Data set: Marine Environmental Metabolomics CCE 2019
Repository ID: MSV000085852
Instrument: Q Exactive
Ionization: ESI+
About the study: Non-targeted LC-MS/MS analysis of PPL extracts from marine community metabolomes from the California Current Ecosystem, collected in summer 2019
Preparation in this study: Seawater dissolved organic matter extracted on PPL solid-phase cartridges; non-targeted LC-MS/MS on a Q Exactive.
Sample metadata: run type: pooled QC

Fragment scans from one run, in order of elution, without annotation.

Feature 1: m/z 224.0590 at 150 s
- major, > 10 %: 186.086; 187.094; 224.059
- minor, ≤ 10 %: 93.071; 108.069; 109.072; 113.964; 137.964; 141.959; 155.975; 156.983; 159.969; 164.070; 174.995; 177.957; 200.972; 206.082; 206.119

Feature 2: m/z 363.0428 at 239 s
- major, > 10 %: 208.039; 335.048; 353.059; 363.043
- minor, ≤ 10 %: 84.960; 180.045; 198.055; 226.050; 231.996; 253.121; 260.002; 271.088; 272.000; 278.012; 285.065; 289.098; 303.075; 317.037

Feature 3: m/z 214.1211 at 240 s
- major, > 10 %: 100.113; 102.001; 131.930; 149.941; 214.122
- minor, ≤ 10 %: 182.062; 194.887; 197.118

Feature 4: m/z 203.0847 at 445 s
- major, > 10 %: 82.946; 203.085
- minor, ≤ 10 %: 80.948; 84.961; 95.050; 119.086; 133.102; 157.101; 161.097; 175.112; 185.095

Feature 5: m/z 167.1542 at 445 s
- major, > 10 %: 84.960; 102.971; 120.981; 167.154
- minor, ≤ 10 %: 125.071; 125.987; 138.992; 143.997

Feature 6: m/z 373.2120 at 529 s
- major, > 10 %: 268.097; 286.107; 300.123
- minor, ≤ 10 %: 80.948

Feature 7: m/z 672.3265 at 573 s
- major, > 10 %: 268.097; 286.107; 314.139
- minor, ≤ 10 %: 184.112

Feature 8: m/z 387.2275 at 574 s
- major, > 10 %: 268.097; 286.107; 314.139
- minor, ≤ 10 %: 212.107

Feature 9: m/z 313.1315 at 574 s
- major, > 10 %: 240.102; 241.110; 268.097; 285.098; 313.131
- minor, ≤ 10 %: 91.055; 203.095; 211.099; 212.107; 213.114; 256.097; 257.104; 267.086; 269.104; 284.092; 285.135; 286.107; 298.108

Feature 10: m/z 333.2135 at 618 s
- major, > 10 %: 104.968; 122.979; 333.213
- minor, ≤ 10 %: 80.948; 85.102; 102.953; 292.120; 295.172; 313.738

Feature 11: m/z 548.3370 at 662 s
- major, > 10 %: 163.112; 175.112; 213.091; 269.153; 297.148; 353.211
- minor, ≤ 10 %: 107.050; 108.020; 119.049; 119.086; 127.873; 191.108; 213.138; 241.086; 325.217; 391.188; 449.216; 548.345

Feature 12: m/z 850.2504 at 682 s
- major, > 10 %: 91.058; 149.045; 167.055; 223.064; 225.043; 268.978; 281.051; 285.010; 299.062; 303.020; 355.070; 359.028; 371.101; 373.081; 429.089
- minor, ≤ 10 %: 239.095; 283.030; 341.017
